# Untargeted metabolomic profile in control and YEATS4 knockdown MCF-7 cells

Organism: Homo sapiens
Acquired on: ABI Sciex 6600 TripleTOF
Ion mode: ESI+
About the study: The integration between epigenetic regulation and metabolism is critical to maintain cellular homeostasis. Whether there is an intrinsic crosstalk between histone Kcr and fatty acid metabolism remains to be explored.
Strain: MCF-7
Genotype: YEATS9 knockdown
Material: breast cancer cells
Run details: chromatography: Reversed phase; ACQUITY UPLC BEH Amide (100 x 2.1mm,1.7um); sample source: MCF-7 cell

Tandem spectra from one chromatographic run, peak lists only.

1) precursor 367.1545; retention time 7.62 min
86.099 (4), 104.111 (15), 184.081 (100)

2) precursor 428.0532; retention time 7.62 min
86.099 (6), 97.030 (2), 104.109 (10), 136.065 (100), 184.079 (52), 244.046 (5), 245.052 (6), 348.087 (12), 351.037 (3), 369.047 (3)

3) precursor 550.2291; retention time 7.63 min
104.111 (39), 136.067 (11), 177.036 (10), 184.078 (34), 198.098 (3), 206.058 (3), 231.046 (5), 235.032 (3), 243.048 (3), 245.065 (3), 275.029 (3), 318.070 (3), 348.097 (3), 367.156 (100), 421.101 (10), 475.120 (4)

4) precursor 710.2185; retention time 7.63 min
86.101 (3), 104.109 (11), 129.106 (3), 184.081 (4), 206.063 (12), 330.074 (3), 367.167 (8), 380.051 (3), 387.910 (3), 389.135 (100), 421.092 (3), 428.051 (3), 450.040 (3), 492.052 (3), 710.215 (4)

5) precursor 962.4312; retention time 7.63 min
184.078 (3), 196.022 (1), 196.846 (1), 197.943 (1), 204.096 (3), 206.868 (1), 221.270 (1), 288.133 (1), 311.044 (1), 316.218 (1), 323.176 (1), 343.706 (1), 365.225 (1), 366.145 (2), 367.154 (2), 371.770 (1), 381.205 (1), 389.157 (2), 435.228 (5), 528.213 (10), 535.395 (2), 657.080 (2), 669.851 (2), 695.128 (2), 772.622 (1), 775.790 (2), 776.655 (1), 778.893 (1), 781.079 (1), 784.417 (1), 789.021 (1), 789.175 (1), 800.388 (5), 801.931 (2), 807.828 (2), 962.429 (100)

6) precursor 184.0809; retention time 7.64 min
45.035 (13), 56.051 (2), 60.083 (13), 71.075 (30), 80.976 (2), 86.099 (100), 98.988 (60), 104.111 (6), 125.005 (98), 166.069 (4), 184.082 (3)

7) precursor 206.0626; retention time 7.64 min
56.050 (6), 67.019 (2), 71.075 (21), 82.995 (2), 86.099 (100), 88.016 (2), 104.110 (4), 111.006 (2), 124.028 (2), 146.984 (28), 150.067 (5)

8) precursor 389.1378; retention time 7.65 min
84.082 (5), 86.099 (11), 104.110 (39), 122.075 (10), 128.082 (4), 129.058 (4), 146.986 (36), 152.055 (27), 170.064 (4), 206.061 (100), 225.129 (9), 255.147 (3), 268.055 (5), 273.161 (5)

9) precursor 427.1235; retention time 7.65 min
72.082 (4), 86.098 (10), 104.110 (4), 184.969 (2), 198.098 (2), 244.048 (100), 350.035 (18), 368.046 (20), 409.110 (8), 427.124 (5)

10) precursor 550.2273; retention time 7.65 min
104.108 (34), 177.038 (7), 184.078 (28), 231.053 (3), 244.050 (8), 367.152 (100), 421.104 (6), 475.118 (2)

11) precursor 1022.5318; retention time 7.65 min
104.111 (12), 162.986 (12), 184.080 (23), 204.087 (12), 296.825 (12), 367.149 (60), 447.353 (6), 454.084 (6), 456.159 (6), 457.234 (6), 464.308 (6), 465.241 (6), 475.121 (6), 480.836 (6), 488.409 (12), 489.043 (6), 501.535 (6), 506.555 (6), 515.475 (6), 516.149 (6), 520.712 (6), 522.384 (12), 550.169 (12), 551.458 (6), 552.280 (6), 555.893 (6), 565.189 (12), 573.172 (6), 577.572 (6), 581.286 (6), 582.988 (6), 589.320 (6), 686.706 (12), 855.684 (12), 903.271 (12), 1022.544 (100)

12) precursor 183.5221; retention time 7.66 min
45.035 (11), 56.050 (3), 60.083 (10), 71.075 (28), 80.976 (3), 86.099 (100), 98.988 (61), 104.110 (5), 125.004 (93), 166.069 (3)

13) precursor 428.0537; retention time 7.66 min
71.076 (3), 86.099 (11), 97.030 (2), 98.988 (6), 125.005 (8), 136.066 (100), 244.051 (5), 245.048 (7), 348.085 (10), 369.047 (2)

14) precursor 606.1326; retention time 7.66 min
40.986 (7), 70.067 (7), 86.100 (7), 97.031 (7), 104.111 (7), 136.066 (94), 138.060 (7), 152.064 (7), 184.078 (14), 186.057 (4), 190.104 (4), 204.097 (11), 244.051 (7), 245.055 (11), 263.329 (4), 267.073 (7), 269.160 (4), 284.050 (7), 296.089 (11), 333.028 (27), 348.085 (18), 351.059 (7), 362.066 (14), 369.053 (11), 377.071 (14), 403.092 (7), 420.081 (7), 444.048 (7), 449.114 (7), 473.229 (7), 477.089 (100), 506.128 (45), 531.099 (7), 549.101 (7), 588.120 (23), 589.106 (11)

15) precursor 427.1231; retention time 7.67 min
72.082 (5), 86.099 (12), 104.111 (4), 184.969 (2), 198.096 (2), 244.048 (100), 350.035 (17), 368.049 (20), 409.108 (8), 427.125 (5)

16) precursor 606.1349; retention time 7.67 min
70.066 (14), 86.102 (6), 102.056 (6), 143.088 (6), 168.074 (6), 184.076 (20), 184.977 (6), 244.051 (65), 245.832 (6), 267.071 (6), 278.089 (9), 290.010 (6), 296.104 (14), 333.033 (14), 350.038 (18), 355.968 (6), 362.064 (11), 367.146 (6), 368.052 (11), 372.337 (6), 377.071 (9), 384.271 (6), 409.108 (11), 411.399 (6), 420.070 (9), 427.136 (6), 438.262 (6), 446.132 (6), 475.657 (6), 477.089 (100), 493.279 (6), 506.125 (26), 507.969 (6), 531.099 (6), 588.127 (22), 589.102 (9)

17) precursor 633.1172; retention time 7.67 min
86.098 (5), 184.082 (100), 206.075 (7), 226.959 (2), 234.054 (2), 234.297 (2), 234.949 (2), 236.775 (2), 237.792 (2), 240.173 (2), 244.068 (2), 244.800 (2), 247.143 (2), 247.912 (2), 262.137 (5), 285.198 (5), 286.036 (9), 344.027 (5), 344.752 (5), 358.074 (2), 359.661 (2), 362.050 (2), 406.491 (5), 424.373 (5), 443.080 (5), 450.104 (5), 453.186 (5), 509.114 (5), 519.523 (5), 535.123 (5), 572.143 (9), 606.132 (12), 615.046 (7), 615.172 (5), 630.365 (5), 633.109 (7)

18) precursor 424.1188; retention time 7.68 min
74.007 (4), 76.042 (4), 84.048 (8), 85.008 (3), 97.036 (4), 98.036 (3), 114.005 (5), 116.018 (4), 128.021 (3), 129.068 (3), 130.058 (7), 156.015 (19), 162.024 (12), 174.029 (25), 184.080 (4), 186.020 (4), 189.036 (4), 190.021 (7), 192.039 (82), 206.067 (5), 213.051 (7), 214.024 (45), 231.055 (7), 232.037 (7), 241.037 (20), 259.052 (100), 260.030 (24), 277.059 (33), 278.049 (4), 295.065 (15), 297.072 (4), 304.035 (4), 331.069 (5), 343.076 (4), 349.079 (19), 407.086 (7)

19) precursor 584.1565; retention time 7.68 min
170.057 (4), 177.038 (14), 204.038 (11), 205.019 (3), 209.011 (3), 211.027 (23), 227.076 (6), 231.053 (31), 235.026 (21), 245.079 (5), 259.050 (3), 261.062 (4), 265.040 (8), 277.057 (25), 279.077 (9), 280.052 (4), 287.028 (3), 305.036 (83), 306.087 (3), 340.082 (4), 352.071 (8), 355.089 (15), 362.064 (10), 380.076 (45), 406.080 (5), 409.096 (5), 434.080 (16), 437.095 (9), 446.091 (5), 455.109 (92), 481.132 (5), 484.136 (5), 491.103 (7), 509.117 (100), 566.145 (5), 584.156 (76)

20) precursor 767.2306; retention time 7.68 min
86.102 (3), 132.932 (3), 184.082 (100), 211.035 (3), 231.055 (4), 305.043 (6), 355.086 (4), 380.087 (3), 434.103 (3), 455.115 (6), 509.120 (11), 528.075 (3), 584.143 (9), 651.035 (3), 669.099 (3), 723.378 (3)

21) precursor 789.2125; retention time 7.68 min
70.070 (11), 146.986 (5), 152.102 (5), 157.008 (5), 157.991 (5), 163.933 (5), 174.963 (5), 184.076 (39), 206.061 (57), 224.944 (5), 231.079 (5), 242.024 (5), 246.959 (5), 248.738 (5), 266.887 (5), 278.783 (5), 353.975 (5), 355.187 (5), 358.141 (5), 367.351 (5), 372.972 (5), 380.682 (5), 386.224 (5), 405.438 (5), 415.019 (5), 417.731 (5), 423.912 (5), 432.147 (5), 602.298 (5), 659.915 (5), 660.136 (5), 664.229 (5), 666.002 (5), 682.217 (11), 683.954 (5), 789.212 (100)

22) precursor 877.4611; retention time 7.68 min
70.069 (34), 169.144 (17), 184.076 (34), 185.073 (17), 187.840 (17), 211.248 (34), 233.136 (34), 235.844 (17), 255.947 (17), 257.952 (17), 263.151 (17), 359.714 (17), 366.059 (17), 367.149 (69), 369.790 (17), 383.778 (17), 444.543 (17), 452.035 (17), 454.168 (17), 487.261 (17), 492.215 (17), 493.341 (17), 611.337 (17), 634.309 (17), 641.770 (17), 654.792 (17), 694.147 (17), 701.941 (17), 706.353 (17), 706.865 (17), 720.270 (17), 724.395 (17), 725.863 (17), 826.070 (34), 869.089 (34), 877.461 (100)

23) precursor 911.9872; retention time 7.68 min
204.085 (3), 215.144 (3), 226.177 (3), 239.836 (3), 269.123 (3), 296.171 (3), 311.128 (3), 315.726 (3), 316.128 (3), 319.262 (3), 322.906 (3), 343.230 (3), 367.162 (9), 368.162 (3), 372.297 (3), 373.184 (3), 380.394 (3), 394.435 (3), 405.245 (3), 443.491 (3), 451.261 (3), 452.875 (3), 455.700 (3), 458.205 (3), 460.736 (3), 467.569 (3), 468.268 (3), 486.234 (3), 490.769 (3), 496.033 (3), 497.580 (3), 629.359 (6), 664.809 (6), 870.369 (6), 877.461 (6), 911.993 (100)

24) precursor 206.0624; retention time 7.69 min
56.051 (4), 71.075 (34), 86.098 (100), 104.112 (6), 146.988 (13)

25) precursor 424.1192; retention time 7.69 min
84.046 (6), 114.003 (3), 130.055 (7), 156.017 (15), 162.026 (7), 174.029 (9), 175.013 (3), 186.030 (3), 190.023 (4), 192.039 (81), 213.041 (3), 214.022 (40), 231.055 (5), 232.035 (10), 241.039 (16), 258.056 (2), 259.050 (100), 260.030 (20), 277.059 (13), 278.042 (3), 295.072 (12), 297.064 (3), 331.076 (3), 343.082 (2), 349.084 (16)

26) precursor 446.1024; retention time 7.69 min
99.059 (2), 104.110 (5), 130.053 (2), 152.031 (2), 156.017 (4), 167.050 (6), 172.996 (5), 177.072 (4), 184.080 (11), 191.045 (3), 192.041 (13), 203.054 (3), 206.061 (4), 214.024 (11), 221.059 (7), 233.063 (3), 241.035 (3), 251.075 (9), 257.090 (3), 259.048 (22), 260.030 (14), 277.068 (4), 278.082 (28), 279.067 (26), 296.089 (14), 299.037 (3), 317.056 (100), 330.090 (4), 349.084 (6), 371.061 (3), 383.071 (3), 389.085 (5), 401.074 (13), 428.092 (7), 429.076 (4), 446.103 (89)

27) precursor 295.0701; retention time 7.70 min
76.022 (50), 86.096 (50), 104.118 (50), 125.002 (50), 125.126 (50), 128.026 (50), 161.038 (50), 162.026 (100), 166.098 (50), 184.085 (50), 196.939 (43), 200.799 (43), 200.917 (43), 202.022 (43), 202.930 (43), 204.026 (43), 204.794 (43), 205.059 (43), 209.881 (50), 212.229 (43), 212.840 (43), 214.022 (50), 214.883 (43), 216.765 (43), 217.095 (43), 218.123 (43), 219.008 (43), 219.149 (43), 223.124 (43), 224.891 (43), 228.998 (43), 230.136 (43), 242.912 (50), 259.059 (100), 276.881 (50), 286.959 (50)

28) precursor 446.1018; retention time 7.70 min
104.112 (4), 152.035 (7), 155.074 (4), 164.133 (4), 167.052 (11), 172.989 (11), 177.064 (4), 184.078 (11), 191.043 (7), 203.054 (4), 206.055 (4), 214.024 (4), 217.082 (4), 218.011 (4), 221.066 (18), 225.891 (4), 242.022 (4), 251.073 (18), 260.032 (11), 278.089 (33), 279.063 (21), 296.104 (14), 299.044 (7), 311.054 (4), 312.083 (4), 317.061 (100), 319.126 (4), 321.050 (4), 330.085 (4), 342.028 (4), 371.059 (7), 389.085 (14), 401.097 (14), 427.979 (7), 428.098 (7), 446.102 (91)

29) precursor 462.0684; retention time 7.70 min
73.048 (16), 125.991 (8), 147.073 (16), 184.080 (100), 185.995 (8), 206.061 (8), 207.049 (8), 219.749 (8), 251.075 (8), 255.214 (8), 260.933 (8), 267.036 (8), 277.230 (8), 278.085 (16), 279.070 (8), 288.984 (8), 304.035 (8), 307.032 (8), 311.143 (8), 312.051 (16), 317.049 (16), 318.005 (8), 324.993 (8), 326.007 (8), 329.023 (8), 339.105 (8), 341.036 (89), 346.048 (45), 359.043 (16), 393.258 (8), 401.069 (8), 402.858 (8), 418.068 (8), 425.894 (8), 429.111 (16), 446.108 (23)

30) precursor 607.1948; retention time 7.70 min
184.082 (100)

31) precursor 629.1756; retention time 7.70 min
146.986 (4), 184.082 (38), 206.063 (100), 611.153 (4), 629.173 (10)

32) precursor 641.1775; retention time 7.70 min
83.934 (17), 142.155 (17), 145.069 (17), 146.991 (17), 177.040 (17), 184.089 (35), 199.070 (17), 206.067 (69), 209.011 (17), 211.027 (17), 226.124 (17), 227.086 (17), 231.062 (17), 235.816 (17), 238.814 (17), 269.137 (17), 320.773 (17), 323.052 (17), 332.681 (17), 334.088 (35), 340.699 (17), 344.653 (17), 355.081 (35), 362.066 (35), 363.046 (17), 409.093 (35), 437.110 (69), 458.232 (17), 462.191 (17), 484.136 (35), 491.103 (17), 508.816 (17), 512.140 (86), 521.122 (17), 566.149 (87), 641.172 (100)

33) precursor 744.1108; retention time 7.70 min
62.895 (25), 86.096 (75), 113.151 (25), 136.067 (75), 165.817 (25), 170.982 (25), 184.080 (50), 198.205 (25), 232.086 (25), 235.052 (25), 282.952 (25), 313.371 (25), 313.816 (25), 355.091 (25), 367.141 (25), 376.362 (25), 384.010 (25), 387.966 (25), 397.755 (25), 428.072 (50), 433.878 (25), 437.086 (25), 463.800 (25), 485.011 (25), 508.042 (25), 524.078 (50), 566.162 (25), 569.635 (25), 597.176 (25), 604.044 (50), 610.909 (25), 622.054 (100), 641.144 (50), 641.340 (25), 646.146 (75), 653.138 (25)

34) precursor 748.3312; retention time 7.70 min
126.055 (22), 138.060 (22), 168.072 (22), 174.829 (11), 176.130 (11), 184.082 (33), 185.094 (22), 186.083 (11), 203.106 (22), 204.095 (66), 207.962 (11), 222.116 (22), 258.146 (11), 264.996 (11), 273.036 (11), 296.287 (11), 298.816 (11), 366.156 (58), 384.183 (11), 402.435 (11), 413.780 (11), 421.229 (11), 423.860 (11), 424.103 (11), 500.380 (11), 515.705 (11), 520.670 (11), 526.533 (11), 528.217 (67), 546.227 (100), 569.250 (44), 588.062 (11), 608.477 (11), 650.075 (22), 730.319 (33), 731.303 (56)

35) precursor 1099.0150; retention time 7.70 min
156.083 (8), 184.084 (8), 259.715 (4), 268.937 (4), 276.764 (4), 278.178 (4), 294.129 (4), 295.724 (4), 301.182 (4), 308.215 (4), 327.117 (4), 340.852 (4), 342.085 (4), 351.301 (4), 359.141 (4), 366.156 (4), 367.146 (8), 372.221 (4), 497.574 (8), 528.214 (8), 548.377 (4), 565.778 (4), 568.231 (4), 575.932 (8), 582.100 (4), 582.354 (4), 589.959 (4), 590.771 (4), 592.703 (4), 595.347 (8), 598.503 (8), 622.945 (8), 704.319 (8), 711.696 (8), 899.997 (8), 1099.022 (100)

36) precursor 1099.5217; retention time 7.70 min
86.113 (8), 176.946 (4), 184.084 (12), 203.118 (4), 204.101 (8), 209.952 (4), 211.103 (4), 213.131 (4), 222.040 (4), 222.235 (4), 223.832 (4), 226.900 (4), 281.781 (8), 315.185 (8), 367.160 (8), 368.154 (8), 370.263 (4), 457.174 (4), 462.206 (4), 464.193 (4), 560.748 (4), 565.791 (4), 569.035 (4), 576.664 (4), 581.896 (4), 696.104 (8), 710.407 (4), 793.059 (8), 801.849 (4), 815.489 (4), 816.412 (4), 890.737 (4), 896.383 (4), 896.547 (4), 920.152 (8), 1099.525 (100)

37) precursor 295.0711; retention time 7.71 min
60.084 (50), 71.053 (50), 86.103 (50), 98.063 (50), 104.114 (100), 105.117 (50), 114.000 (50), 116.026 (50), 125.008 (25), 133.102 (25), 136.939 (75), 137.045 (25), 140.024 (25), 144.063 (25), 147.000 (25), 147.928 (25), 148.832 (25), 149.019 (25), 151.144 (50), 153.149 (25), 155.014 (25), 156.013 (25), 156.185 (25), 156.996 (50), 162.950 (50), 171.802 (50), 174.025 (50), 184.082 (50), 186.037 (50), 190.028 (50), 190.893 (50), 192.045 (50), 214.033 (50), 241.039 (50), 242.926 (75), 273.905 (50)

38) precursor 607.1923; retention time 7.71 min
86.099 (2), 184.082 (100)

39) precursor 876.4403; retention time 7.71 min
72.082 (2), 147.969 (2), 184.078 (11), 204.091 (2), 233.201 (2), 347.770 (1), 348.368 (1), 350.406 (1), 352.348 (1), 355.038 (1), 357.381 (1), 357.721 (1), 358.197 (1), 359.992 (1), 362.248 (1), 367.149 (2), 368.160 (2), 373.195 (2), 374.208 (2), 379.687 (2), 480.216 (2), 531.491 (2), 603.340 (2), 619.313 (2), 661.884 (2), 704.117 (2), 720.866 (1), 754.373 (2), 761.081 (2), 762.213 (2), 771.390 (2), 838.183 (2), 858.436 (4), 859.396 (6), 873.781 (2), 876.442 (100)

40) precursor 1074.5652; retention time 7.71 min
184.085 (8), 204.101 (5), 235.102 (8), 346.144 (8), 364.150 (19), 367.165 (5), 388.146 (5), 488.885 (5), 493.201 (18), 508.296 (5), 519.206 (5), 541.295 (5), 575.706 (5), 612.334 (5), 624.254 (13), 647.272 (8), 651.136 (5), 683.344 (10), 752.348 (18), 753.331 (10), 760.383 (5), 812.426 (5), 876.446 (18), 892.978 (10), 893.482 (8), 911.480 (13), 957.514 (22), 958.010 (18), 982.537 (13), 983.542 (8), 994.481 (13), 1022.027 (100), 1022.512 (43), 1053.564 (10), 1065.549 (30), 1066.027 (15)
